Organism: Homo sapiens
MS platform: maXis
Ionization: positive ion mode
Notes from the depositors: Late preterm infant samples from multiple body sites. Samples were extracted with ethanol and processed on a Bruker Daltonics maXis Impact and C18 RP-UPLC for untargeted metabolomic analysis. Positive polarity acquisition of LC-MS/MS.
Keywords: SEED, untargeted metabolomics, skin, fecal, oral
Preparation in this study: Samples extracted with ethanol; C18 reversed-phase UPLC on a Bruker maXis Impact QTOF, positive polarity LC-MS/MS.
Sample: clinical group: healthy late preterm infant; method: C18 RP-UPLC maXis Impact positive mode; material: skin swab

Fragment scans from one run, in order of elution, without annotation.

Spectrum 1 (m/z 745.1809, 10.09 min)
117.091,6.5; 175.134,4.6; 186.124,5.9; 215.147,5.8; 337.106,4.5; 745.186,100.0

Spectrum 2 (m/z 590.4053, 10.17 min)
115.077,1.1; 174.073,1.2; 175.132,1.3; 203.095,2.0; 204.091,1.2; 233.114,1.7; 247.050,1.0; 249.066,1.6; 389.260,0.9; 409.271,0.9; 423.188,1.2; 447.290,1.2; 448.297,1.1; 496.347,1.0; 505.336,1.4; 559.020,1.4; 563.371,1.4; 590.404,100.0

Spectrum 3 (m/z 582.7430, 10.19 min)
115.076,30.6; 117.090,34.0; 313.204,42.5; 331.210,37.1; 351.225,35.9; 380.248,48.4; 380.751,29.3; 389.254,83.9; 409.270,85.9; 409.772,38.3; 438.292,81.2; 438.789,35.6; 445.279,30.3; 447.297,100.0; 467.314,55.9; 496.331,37.4; 505.338,39.3; 558.019,65.8

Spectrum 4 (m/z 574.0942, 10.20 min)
87.045,29.7; 99.081,38.1; 108.087,81.3; 115.077,52.4; 117.092,100.0; 137.106,41.8; 157.123,59.8; 166.128,33.0; 175.134,52.4; 233.175,28.1; 331.212,17.9; 389.253,75.9; 447.296,84.6; 448.296,22.9; 487.333,18.2; 505.339,60.4; 563.382,45.6; 572.040,37.5

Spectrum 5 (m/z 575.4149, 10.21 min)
87.044,42.4; 99.081,19.0; 108.086,100.0; 115.076,31.4; 117.091,52.2; 137.107,19.5; 157.123,41.6; 166.128,28.1; 175.133,52.0; 233.174,29.1; 331.214,24.0; 387.237,15.5; 389.251,49.8; 429.284,17.9; 447.297,63.8; 505.341,49.9; 563.380,41.0; 575.419,27.8

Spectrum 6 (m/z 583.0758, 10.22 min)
117.091,34.9; 175.133,37.8; 313.201,40.4; 331.212,37.1; 351.226,62.2; 371.241,34.1; 380.249,68.8; 389.254,76.5; 409.270,77.6; 409.773,39.5; 438.292,79.0; 438.790,45.8; 447.297,100.0; 448.298,32.5; 467.311,61.0; 496.333,32.8; 505.338,48.3; 558.020,90.6

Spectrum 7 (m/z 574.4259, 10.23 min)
87.045,45.4; 99.081,31.2; 108.087,100.0; 115.076,42.4; 117.092,68.2; 137.107,39.3; 157.122,48.4; 166.127,31.0; 175.132,51.0; 233.173,33.0; 331.210,25.0; 389.253,63.8; 390.260,17.1; 429.290,16.0; 447.296,80.2; 505.340,71.5; 563.380,48.6; 572.037,25.3

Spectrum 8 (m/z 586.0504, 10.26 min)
117.091,28.7; 175.134,25.4; 203.094,23.0; 313.203,22.4; 351.228,27.4; 371.243,21.1; 380.248,55.9; 389.256,57.9; 409.268,42.7; 409.772,25.7; 438.288,39.9; 438.792,26.5; 447.295,66.4; 467.312,35.6; 496.337,42.3; 505.337,23.6; 558.021,100.0; 586.047,30.2

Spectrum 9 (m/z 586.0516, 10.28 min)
117.091,12.4; 174.070,13.7; 175.135,11.2; 351.230,14.0; 380.249,24.3; 380.748,14.1; 389.254,30.0; 409.268,16.6; 409.777,16.6; 438.291,15.5; 447.295,32.1; 467.314,25.2; 475.996,13.1; 496.333,18.6; 496.832,13.0; 505.337,21.4; 558.021,100.0; 586.054,35.9

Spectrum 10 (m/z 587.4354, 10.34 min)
59.055,4.4; 87.045,11.0; 99.079,9.2; 108.088,9.6; 117.092,23.4; 137.103,4.6; 157.121,9.2; 175.133,18.5; 203.091,4.4; 233.178,6.2; 331.946,5.0; 380.243,4.5; 393.967,4.3; 455.992,10.4; 475.995,10.2; 505.342,4.3; 558.022,100.0; 559.019,12.6

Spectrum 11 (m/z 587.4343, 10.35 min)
79.067,11.7; 87.045,13.6; 99.083,6.4; 101.097,6.1; 108.087,10.1; 115.075,18.6; 117.092,35.5; 137.110,6.0; 157.123,12.6; 174.072,5.2; 175.133,22.8; 233.178,9.6; 393.970,6.7; 455.995,7.5; 475.996,10.1; 496.003,5.4; 558.019,100.0; 559.023,14.9

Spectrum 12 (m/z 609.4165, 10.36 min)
155.079,1.6; 174.070,2.4; 175.070,1.2; 175.132,1.1; 203.093,1.8; 204.095,1.1; 232.117,2.4; 233.111,2.0; 249.064,1.2; 261.135,1.3; 371.252,0.9; 380.745,1.3; 389.250,1.5; 438.297,1.0; 447.295,2.5; 505.335,1.8; 563.394,0.9; 609.415,100.0

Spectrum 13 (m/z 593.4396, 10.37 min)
87.046,29.9; 99.082,26.1; 108.087,100.0; 115.076,36.0; 117.091,66.0; 137.107,31.9; 157.123,40.3; 166.127,22.4; 175.134,39.9; 233.173,21.2; 291.219,20.3; 389.252,29.9; 447.298,57.0; 505.340,38.8; 563.379,25.6; 590.070,37.1; 590.404,41.0; 590.738,32.6

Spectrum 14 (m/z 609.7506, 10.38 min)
174.073,2.7; 175.073,1.0; 175.134,1.2; 203.095,0.9; 204.094,1.4; 232.115,0.9; 233.112,0.9; 249.065,0.9; 365.150,1.2; 389.253,2.0; 409.267,1.0; 438.295,1.1; 447.302,2.0; 467.816,1.0; 505.336,1.8; 563.369,1.0; 603.416,0.9; 609.750,100.0

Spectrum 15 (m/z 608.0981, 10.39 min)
117.090,49.8; 155.078,65.9; 174.072,100.0; 175.071,57.1; 203.094,48.5; 204.096,27.1; 232.116,40.3; 233.119,47.4; 249.065,42.7; 251.053,23.5; 261.134,51.9; 290.153,28.4; 331.214,23.3; 389.255,27.8; 409.270,31.9; 438.289,28.2; 447.297,69.4; 539.278,30.2

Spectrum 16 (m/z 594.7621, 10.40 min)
87.045,41.5; 99.081,31.0; 108.087,100.0; 115.076,32.5; 117.091,67.9; 137.107,52.6; 157.123,46.4; 166.128,23.8; 175.134,54.2; 186.124,14.8; 195.149,16.9; 233.176,29.7; 331.211,16.6; 389.253,48.4; 447.296,47.2; 505.340,43.8; 506.346,11.9; 563.381,32.0

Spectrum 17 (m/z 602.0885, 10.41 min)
117.091,46.1; 233.178,42.5; 331.208,37.9; 351.226,39.0; 371.245,46.4; 380.248,67.2; 380.751,38.3; 389.252,85.1; 409.269,87.5; 409.773,45.9; 438.289,100.0; 438.793,60.9; 447.294,97.7; 467.312,92.0; 467.810,43.7; 496.332,50.8; 505.339,64.6; 563.380,43.9

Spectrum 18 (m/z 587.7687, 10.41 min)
59.051,9.6; 79.065,12.3; 87.046,30.9; 97.066,8.7; 99.082,47.0; 108.086,15.1; 115.076,42.5; 117.092,86.4; 157.124,40.0; 175.133,51.2; 176.136,6.3; 233.175,19.5; 367.275,6.3; 455.986,10.8; 475.991,14.4; 558.020,100.0; 559.030,13.5; 586.050,41.8

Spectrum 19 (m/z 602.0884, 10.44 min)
117.091,46.3; 175.133,40.1; 313.202,41.0; 351.226,45.3; 371.243,40.0; 380.247,73.6; 380.752,34.5; 389.252,84.1; 409.268,80.4; 438.290,100.0; 438.792,47.8; 447.295,96.4; 467.312,69.6; 467.809,33.5; 496.331,43.6; 496.834,33.8; 505.339,48.4; 563.380,39.7

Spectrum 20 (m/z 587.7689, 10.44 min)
59.052,11.3; 79.066,15.6; 87.045,29.5; 97.064,7.0; 99.081,41.1; 101.098,7.2; 108.086,45.6; 115.076,44.7; 117.091,77.9; 137.107,9.6; 157.123,25.8; 175.134,48.7; 233.175,24.3; 455.990,9.7; 475.996,15.2; 558.019,100.0; 559.018,15.9; 586.050,44.1

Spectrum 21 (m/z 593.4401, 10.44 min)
79.065,12.9; 87.045,27.5; 99.081,29.5; 108.086,100.0; 115.076,35.2; 117.092,72.4; 137.108,44.1; 157.123,38.9; 166.128,31.7; 175.132,53.7; 233.176,24.1; 331.210,17.8; 387.235,13.9; 389.253,49.0; 429.284,15.8; 447.297,59.7; 505.338,41.0; 563.378,33.4

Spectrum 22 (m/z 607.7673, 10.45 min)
117.092,41.7; 155.081,100.0; 157.125,35.6; 174.074,95.2; 175.071,37.3; 175.132,33.7; 203.094,92.1; 204.093,45.2; 232.114,42.9; 233.113,67.5; 261.133,49.0; 380.242,43.1; 389.255,50.0; 409.272,63.3; 438.292,37.3; 447.293,61.2; 505.339,66.5; 563.379,68.9

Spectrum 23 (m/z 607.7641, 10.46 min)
99.079,27.1; 117.091,34.0; 155.078,26.8; 174.073,59.2; 175.070,42.4; 175.133,21.2; 203.093,100.0; 204.092,26.3; 232.114,49.9; 233.114,26.5; 249.065,28.5; 261.134,47.2; 389.255,34.4; 438.293,33.3; 447.294,50.7; 467.312,26.8; 505.336,21.9; 563.381,23.3

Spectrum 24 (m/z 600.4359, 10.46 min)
117.093,34.7; 313.202,38.1; 342.220,29.9; 351.226,33.3; 380.250,65.9; 380.751,31.1; 389.254,70.2; 409.269,64.8; 409.770,43.3; 438.290,83.0; 438.793,29.6; 447.297,100.0; 467.312,50.0; 496.330,29.1; 496.835,29.3; 505.339,52.0; 525.355,33.1; 563.381,34.8

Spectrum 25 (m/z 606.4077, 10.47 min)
155.079,68.4; 174.069,46.2; 203.093,71.0; 232.115,100.0; 233.109,37.0; 249.065,63.2; 261.135,65.6; 313.199,42.4; 389.252,62.6; 409.268,65.0; 409.775,52.0; 447.297,93.0; 467.306,64.4; 505.337,58.0; 506.340,43.2; 563.377,49.8; 564.382,35.6; 583.395,39.0

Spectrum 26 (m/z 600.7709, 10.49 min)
117.091,40.2; 313.200,32.4; 331.211,33.9; 351.226,56.1; 371.239,35.9; 380.249,73.4; 380.752,47.5; 389.253,84.2; 409.270,100.0; 409.772,55.4; 438.289,94.0; 438.793,40.1; 447.294,90.8; 467.309,80.8; 467.815,33.3; 496.330,39.2; 505.338,36.2; 525.351,39.7

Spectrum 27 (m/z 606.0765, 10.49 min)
117.091,37.5; 155.078,39.4; 174.072,46.1; 203.094,40.3; 204.094,34.2; 232.113,48.0; 313.197,33.1; 380.247,36.0; 389.250,51.9; 409.271,38.7; 438.290,35.2; 438.794,53.7; 447.297,100.0; 467.310,33.8; 467.814,51.7; 496.340,31.1; 505.340,48.9; 563.376,34.0

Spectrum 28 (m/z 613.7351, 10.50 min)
108.087,5.0; 117.092,3.5; 174.072,4.4; 232.114,3.2; 233.172,3.6; 365.147,4.5; 389.255,4.3; 447.296,6.4; 481.229,4.1; 505.333,6.7; 558.022,4.9; 563.378,6.8; 609.752,9.1; 610.086,52.5; 610.418,100.0; 610.757,38.3; 611.090,6.3; 611.398,5.3

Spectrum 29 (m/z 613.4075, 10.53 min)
108.087,11.1; 115.076,4.8; 117.091,10.4; 157.123,6.7; 166.127,4.9; 175.132,6.6; 387.239,4.6; 389.250,7.5; 447.294,5.3; 505.336,8.9; 563.377,4.8; 609.418,8.3; 609.750,45.3; 610.085,100.0; 610.421,46.2; 610.751,19.6; 611.093,4.2; 611.395,4.9

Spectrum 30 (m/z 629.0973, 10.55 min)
174.068,1.3; 204.091,2.4; 233.178,1.5; 261.134,2.0; 286.879,2.2; 331.209,2.0; 389.253,1.8; 438.289,2.7; 447.297,2.0; 496.830,2.0; 505.340,2.9; 621.422,1.9; 629.099,100.0

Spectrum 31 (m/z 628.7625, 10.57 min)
115.076,1.7; 117.091,1.5; 155.079,2.1; 174.072,1.3; 203.091,1.6; 232.117,1.4; 233.175,1.2; 331.211,1.5; 371.243,1.1; 380.246,1.1; 389.247,3.2; 409.268,2.3; 438.291,2.2; 447.299,1.8; 505.332,2.2; 563.377,2.4; 621.419,1.4; 628.764,100.0

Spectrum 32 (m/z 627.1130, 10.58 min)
155.081,2.8; 157.108,3.5; 174.071,5.5; 232.116,4.8; 389.253,3.7; 395.979,2.5; 409.269,3.4; 438.289,4.5; 447.292,4.6; 467.307,2.7; 478.001,3.3; 505.342,4.1; 542.012,8.2; 560.024,5.2; 621.426,3.0; 623.035,7.2; 624.039,100.0; 625.041,10.3

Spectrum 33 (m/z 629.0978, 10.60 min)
87.044,1.0; 174.074,3.1; 203.090,1.2; 232.115,1.8; 233.114,1.1; 233.172,1.1; 380.246,1.2; 389.253,2.2; 438.289,2.2; 447.296,3.5; 448.300,1.1; 467.313,1.1; 496.330,1.2; 505.341,2.1; 525.355,1.0; 563.383,2.0; 621.419,1.3; 629.098,100.0

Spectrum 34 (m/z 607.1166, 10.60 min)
79.067,15.1; 87.045,31.8; 99.081,39.4; 101.097,6.9; 108.085,16.7; 115.074,34.3; 117.091,100.0; 118.095,8.1; 137.104,13.0; 157.126,21.8; 174.066,6.4; 175.133,54.1; 176.140,14.6; 203.094,16.2; 232.115,6.5; 233.175,21.4; 234.174,6.6; 605.426,7.3

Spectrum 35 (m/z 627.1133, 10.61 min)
117.093,4.9; 174.072,7.3; 175.133,3.9; 203.094,5.9; 232.115,4.7; 261.134,4.5; 380.248,4.2; 389.257,4.8; 447.297,6.6; 505.337,4.9; 542.015,6.2; 560.020,3.9; 563.384,5.4; 621.423,6.7; 623.036,8.7; 624.037,100.0; 624.375,4.0; 625.041,12.8

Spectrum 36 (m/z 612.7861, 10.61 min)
87.045,26.5; 99.081,23.1; 108.087,100.0; 115.077,42.7; 117.090,76.3; 137.106,40.6; 157.122,51.5; 166.129,36.7; 175.134,58.3; 233.176,37.0; 387.238,18.3; 389.252,34.4; 447.295,64.1; 505.339,55.5; 563.379,44.2; 609.417,33.4; 609.751,39.0; 610.085,28.1

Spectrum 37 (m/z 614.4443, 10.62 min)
87.045,33.8; 99.081,37.5; 108.087,100.0; 115.075,44.0; 117.091,83.4; 137.107,62.8; 157.122,44.7; 166.127,38.8; 175.133,65.8; 195.149,24.8; 233.176,40.1; 313.202,19.8; 371.242,17.7; 389.253,50.8; 447.295,56.2; 505.337,63.7; 563.382,53.1; 564.381,19.3

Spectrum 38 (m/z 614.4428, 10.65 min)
79.068,16.8; 87.045,35.0; 99.081,35.3; 108.087,100.0; 115.075,50.0; 117.092,81.7; 137.106,34.7; 157.122,57.9; 166.128,41.6; 175.133,56.7; 233.174,47.9; 313.198,19.5; 371.242,22.2; 389.253,45.3; 447.295,65.6; 505.336,51.1; 506.341,22.1; 563.380,51.1

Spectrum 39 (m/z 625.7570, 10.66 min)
289.945,2.1; 331.956,2.9; 393.972,4.4; 413.978,3.3; 415.973,2.7; 455.990,3.5; 475.996,4.5; 477.991,7.0; 478.994,2.8; 540.010,14.1; 541.013,9.4; 558.020,6.5; 559.022,3.5; 622.033,89.0; 623.036,100.0; 624.039,17.5

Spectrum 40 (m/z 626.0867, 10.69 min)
540.011,3.1; 541.012,8.6; 559.024,2.4; 622.033,9.4; 623.036,100.0; 624.038,19.6

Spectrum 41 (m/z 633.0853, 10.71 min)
115.074,3.5; 175.072,4.3; 186.125,3.0; 209.029,3.1; 249.065,3.4; 270.870,2.9; 286.884,5.8; 288.884,3.6; 481.239,2.8; 505.338,2.9; 563.375,4.2; 629.099,19.7; 629.433,100.0; 629.766,92.4; 630.098,51.5; 630.159,2.9; 630.435,13.9; 630.770,2.8

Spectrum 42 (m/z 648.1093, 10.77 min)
117.092,2.4; 174.072,1.7; 203.092,2.8; 232.110,1.7; 233.177,1.9; 337.106,30.2; 338.108,4.6; 371.243,2.7; 387.236,1.8; 409.278,3.9; 409.761,2.3; 467.311,2.6; 496.330,1.7; 505.340,3.0; 563.383,3.5; 621.419,4.4; 622.418,2.0; 648.110,100.0

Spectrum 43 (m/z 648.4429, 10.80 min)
115.076,2.3; 337.106,21.4; 338.107,3.7; 380.247,2.3; 387.235,1.2; 389.256,1.3; 409.268,2.1; 438.289,3.4; 447.296,3.2; 467.314,1.7; 467.809,1.3; 496.331,2.6; 505.338,3.0; 525.357,2.1; 563.377,2.8; 621.422,3.2; 622.430,2.1; 648.445,100.0

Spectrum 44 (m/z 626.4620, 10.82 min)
478.993,3.3; 540.009,2.8; 541.013,8.9; 559.023,2.9; 622.032,2.8; 623.036,100.0; 624.038,26.3

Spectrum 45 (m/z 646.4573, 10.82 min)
117.091,88.6; 155.082,45.9; 203.094,46.8; 232.114,66.5; 313.200,56.8; 337.106,100.0; 371.242,40.9; 389.250,91.1; 409.270,67.8; 438.290,79.9; 447.295,64.6; 467.315,88.6; 496.335,50.0; 496.838,44.5; 505.337,79.2; 554.377,41.1; 563.385,55.5; 621.428,56.6

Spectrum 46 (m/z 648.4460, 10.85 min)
117.091,1.6; 174.073,1.4; 313.201,1.4; 337.107,6.7; 338.111,1.3; 380.249,2.0; 389.252,2.5; 409.267,2.5; 438.291,2.3; 438.796,1.6; 447.298,3.0; 467.309,1.7; 467.816,1.5; 496.330,2.1; 505.339,2.8; 563.380,1.8; 621.421,2.4; 648.446,100.0

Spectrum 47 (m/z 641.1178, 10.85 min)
117.091,34.8; 175.134,41.0; 351.227,71.9; 371.242,30.4; 380.247,61.8; 389.254,56.5; 409.270,87.7; 409.768,34.4; 437.282,36.9; 438.292,100.0; 438.795,37.5; 447.297,79.8; 467.312,81.5; 496.330,47.9; 505.338,49.3; 525.355,45.2; 563.381,43.8; 621.423,34.5

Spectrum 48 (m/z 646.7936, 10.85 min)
117.091,58.2; 174.071,42.7; 175.071,29.9; 175.134,35.3; 232.116,51.9; 261.135,38.8; 337.107,80.3; 342.221,31.6; 351.228,30.3; 380.248,63.9; 389.253,72.1; 409.268,56.3; 438.291,69.7; 447.293,100.0; 467.310,44.8; 505.338,75.8; 563.382,56.1; 621.424,73.3

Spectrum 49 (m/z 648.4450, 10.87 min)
117.091,1.4; 174.073,1.2; 313.200,1.4; 337.105,5.2; 380.247,2.1; 389.254,2.4; 409.269,1.4; 409.771,1.4; 438.289,2.8; 447.294,2.5; 467.310,2.4; 496.334,2.0; 505.337,2.5; 525.355,1.6; 525.854,1.3; 563.379,2.0; 621.428,2.6; 648.445,100.0

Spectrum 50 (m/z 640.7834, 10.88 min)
117.092,38.0; 186.125,35.9; 313.199,36.4; 331.211,34.6; 380.249,75.9; 389.255,75.3; 409.266,71.8; 409.771,45.2; 438.291,100.0; 438.792,43.3; 447.295,90.4; 467.311,83.3; 496.334,75.9; 496.834,35.3; 505.339,61.1; 525.356,36.7; 563.378,35.5; 621.418,35.0

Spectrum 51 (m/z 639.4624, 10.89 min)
117.092,42.6; 175.133,39.4; 313.202,34.2; 351.227,44.6; 371.242,33.1; 380.246,70.4; 389.253,63.8; 409.268,100.0; 438.290,97.8; 438.792,39.1; 447.297,87.2; 467.313,87.9; 467.810,51.4; 496.332,53.7; 505.336,59.1; 525.358,47.6; 563.378,40.0; 621.420,46.0

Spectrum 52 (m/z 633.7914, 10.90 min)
87.045,27.6; 99.081,33.6; 108.086,100.0; 115.076,32.9; 117.091,74.1; 137.107,42.7; 157.122,46.1; 166.129,37.8; 175.134,54.6; 186.126,19.1; 233.176,30.5; 291.218,15.7; 331.214,18.0; 389.254,41.7; 447.297,48.1; 505.336,53.3; 563.380,36.0; 621.422,30.3

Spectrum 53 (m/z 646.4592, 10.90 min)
117.090,36.3; 232.115,50.3; 313.197,39.2; 331.209,35.6; 337.106,35.7; 351.230,35.7; 389.254,78.3; 409.267,54.1; 409.772,36.6; 438.289,72.8; 438.792,36.3; 447.299,100.0; 467.315,64.0; 496.333,50.0; 505.338,76.2; 554.372,35.5; 563.383,59.7; 621.425,75.5

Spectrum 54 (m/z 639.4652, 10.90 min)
117.091,41.7; 186.126,43.6; 351.227,42.0; 380.247,71.4; 389.252,68.9; 409.270,100.0; 409.769,41.4; 438.290,94.2; 438.794,40.7; 447.295,89.8; 467.313,93.1; 467.815,43.3; 496.331,81.7; 496.834,38.1; 505.342,47.5; 525.355,53.3; 563.383,32.2; 621.422,32.4

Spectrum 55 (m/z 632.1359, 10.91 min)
87.046,35.2; 108.086,100.0; 115.076,42.1; 117.092,79.5; 137.106,27.3; 157.123,52.7; 166.128,43.7; 175.134,62.4; 186.124,22.6; 233.174,27.9; 291.217,17.8; 313.200,16.6; 389.254,40.4; 447.297,42.3; 505.338,41.7; 563.380,33.0; 621.418,32.2; 629.100,19.9

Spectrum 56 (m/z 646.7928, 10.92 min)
117.090,51.4; 174.069,41.3; 232.113,49.3; 331.209,41.3; 337.107,88.7; 371.239,40.7; 380.249,56.2; 389.253,84.9; 409.269,66.3; 438.290,91.9; 438.792,43.9; 447.293,100.0; 467.312,73.9; 496.332,43.4; 505.337,88.2; 525.352,41.3; 563.379,91.1; 621.423,87.6

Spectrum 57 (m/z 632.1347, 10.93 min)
87.046,37.3; 99.081,29.9; 108.086,100.0; 115.076,22.4; 117.091,61.4; 137.107,37.5; 157.123,51.6; 166.129,29.9; 175.132,69.8; 195.149,20.5; 233.176,29.4; 313.198,18.7; 389.255,50.1; 447.295,46.7; 505.339,54.4; 563.382,40.0; 621.422,35.0; 622.422,17.6

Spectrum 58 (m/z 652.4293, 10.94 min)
174.071,6.5; 203.091,2.6; 209.035,2.7; 261.134,3.4; 307.105,3.7; 337.107,49.1; 338.111,9.9; 563.381,3.7; 621.422,6.2; 622.427,2.7; 648.108,4.1; 648.441,12.8; 648.777,97.2; 649.116,100.0; 649.445,47.0; 649.512,3.4; 649.786,12.8; 650.111,3.7

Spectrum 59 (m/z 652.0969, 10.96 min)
337.104,16.1; 338.111,3.9; 621.417,2.9; 648.112,5.7; 648.445,79.9; 648.779,100.0; 649.113,59.7; 649.449,16.1; 649.778,8.2; 650.112,2.7

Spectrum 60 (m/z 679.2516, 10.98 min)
270.877,3.2; 272.860,3.0; 288.879,4.3; 337.104,43.3; 338.111,8.9; 339.115,3.2; 365.138,100.0; 366.140,27.6; 677.401,5.7; 677.491,3.2

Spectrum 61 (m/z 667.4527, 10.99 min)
115.963,4.0; 117.091,4.7; 174.076,8.8; 203.095,6.6; 365.133,3.7; 438.291,6.0; 456.145,4.6; 466.301,4.3; 467.314,4.6; 561.372,3.6; 622.428,3.7; 667.458,100.0

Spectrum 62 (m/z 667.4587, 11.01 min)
99.081,2.8; 117.091,3.3; 157.122,3.1; 175.129,2.5; 203.095,2.8; 233.115,2.8; 387.235,3.3; 389.250,3.6; 409.271,3.0; 409.784,3.3; 447.291,4.4; 467.314,3.0; 496.331,4.6; 505.312,3.0; 525.864,2.8; 563.384,3.3; 621.425,3.7; 667.456,100.0

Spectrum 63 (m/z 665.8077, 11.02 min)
117.094,58.9; 174.073,52.8; 175.076,48.9; 175.134,44.5; 313.222,41.9; 380.252,65.1; 389.245,67.7; 409.262,46.3; 438.291,73.3; 438.791,42.8; 445.274,45.4; 447.293,82.5; 467.313,39.7; 496.329,81.2; 505.322,43.2; 563.384,44.1; 621.427,100.0; 663.465,53.3

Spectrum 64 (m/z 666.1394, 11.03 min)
117.091,76.0; 174.071,38.5; 175.071,44.4; 261.130,42.8; 380.251,54.3; 389.252,55.9; 409.272,100.0; 438.286,76.3; 438.795,39.8; 447.292,64.2; 467.313,67.8; 467.810,57.6; 496.332,71.4; 503.330,39.8; 505.329,44.1; 563.373,47.4; 621.418,62.5; 663.466,41.8

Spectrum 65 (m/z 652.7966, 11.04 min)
87.044,8.4; 99.081,6.0; 108.085,11.3; 115.075,5.8; 117.091,10.2; 137.106,6.8; 157.124,11.6; 166.128,6.0; 175.132,7.7; 337.106,100.0; 338.108,19.7; 447.296,6.7; 505.334,7.5; 563.377,8.3; 621.420,5.9; 649.113,26.8; 649.445,37.5; 649.782,6.5

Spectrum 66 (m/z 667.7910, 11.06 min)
117.092,4.2; 351.224,2.5; 371.244,2.1; 380.248,3.0; 389.256,3.7; 409.268,3.6; 410.279,1.9; 438.289,3.2; 447.298,3.3; 467.313,4.4; 467.814,3.0; 496.335,3.2; 505.331,3.3; 563.384,3.3; 564.386,2.2; 621.418,4.6; 622.421,2.0; 667.791,100.0

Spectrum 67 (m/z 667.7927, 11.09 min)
117.091,2.4; 313.201,1.6; 331.207,1.9; 351.224,2.0; 371.236,1.9; 380.250,2.5; 389.252,2.8; 409.268,3.6; 438.292,3.8; 447.298,3.3; 467.310,3.3; 496.332,1.7; 496.831,1.6; 505.336,2.9; 506.340,1.8; 563.379,3.1; 621.419,3.3; 667.792,100.0

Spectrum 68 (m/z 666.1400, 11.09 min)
117.091,57.5; 203.094,37.9; 380.247,83.4; 389.256,74.6; 409.269,85.0; 409.766,63.3; 438.290,98.2; 438.791,63.6; 447.295,100.0; 467.312,67.1; 496.335,65.0; 505.340,78.1; 525.353,48.9; 525.856,42.7; 554.876,39.3; 563.381,63.7; 621.418,73.0; 622.415,44.1

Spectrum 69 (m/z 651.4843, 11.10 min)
108.086,29.7; 115.074,13.8; 117.091,20.1; 157.124,12.2; 166.129,13.2; 175.133,24.8; 233.176,14.8; 337.107,100.0; 338.108,24.6; 389.252,14.4; 447.296,15.1; 505.336,13.2; 563.370,11.1; 648.110,70.5; 648.443,94.4; 648.778,49.5; 649.116,26.0; 649.448,12.8

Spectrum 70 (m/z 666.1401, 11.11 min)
117.091,44.4; 186.125,34.7; 203.094,38.6; 351.228,51.2; 380.248,47.4; 389.253,47.7; 409.269,75.4; 438.288,79.8; 438.787,39.6; 447.296,100.0; 467.311,35.1; 496.333,70.6; 496.831,34.9; 505.337,86.5; 525.353,51.4; 563.381,67.0; 621.421,67.4; 622.428,39.8

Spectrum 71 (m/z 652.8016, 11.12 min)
87.046,13.9; 99.081,13.8; 108.086,52.9; 115.075,15.0; 117.091,33.4; 137.106,23.5; 157.123,26.9; 166.128,20.8; 175.133,30.2; 195.150,13.5; 233.173,16.8; 337.106,100.0; 338.108,16.6; 389.251,14.4; 447.299,28.5; 505.338,21.0; 563.381,19.4; 621.426,14.8

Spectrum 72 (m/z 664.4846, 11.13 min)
117.090,42.8; 331.213,41.9; 380.245,42.0; 380.750,42.5; 389.254,86.4; 409.268,73.6; 409.773,71.9; 438.290,90.0; 438.792,63.8; 447.293,96.0; 467.312,67.7; 467.813,44.6; 496.332,100.0; 505.336,90.8; 525.353,43.4; 525.857,41.6; 563.379,73.6; 621.421,59.0

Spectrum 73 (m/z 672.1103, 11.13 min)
174.070,6.9; 203.093,9.1; 232.118,8.0; 249.064,4.2; 268.876,4.0; 286.885,8.0; 307.105,4.4; 389.256,4.7; 423.193,5.7; 563.377,6.9; 621.426,9.0; 667.791,6.3; 668.128,22.7; 668.463,100.0; 668.795,81.7; 669.128,30.2; 669.458,7.5; 672.114,7.5

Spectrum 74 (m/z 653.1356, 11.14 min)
87.045,12.2; 99.081,21.4; 108.086,47.5; 115.077,20.6; 117.091,39.5; 137.106,19.4; 157.123,29.1; 166.129,19.5; 175.133,33.4; 186.122,10.1; 233.177,15.5; 337.105,100.0; 338.105,14.7; 389.252,17.7; 447.293,20.8; 505.334,24.1; 563.379,23.1; 621.419,18.1
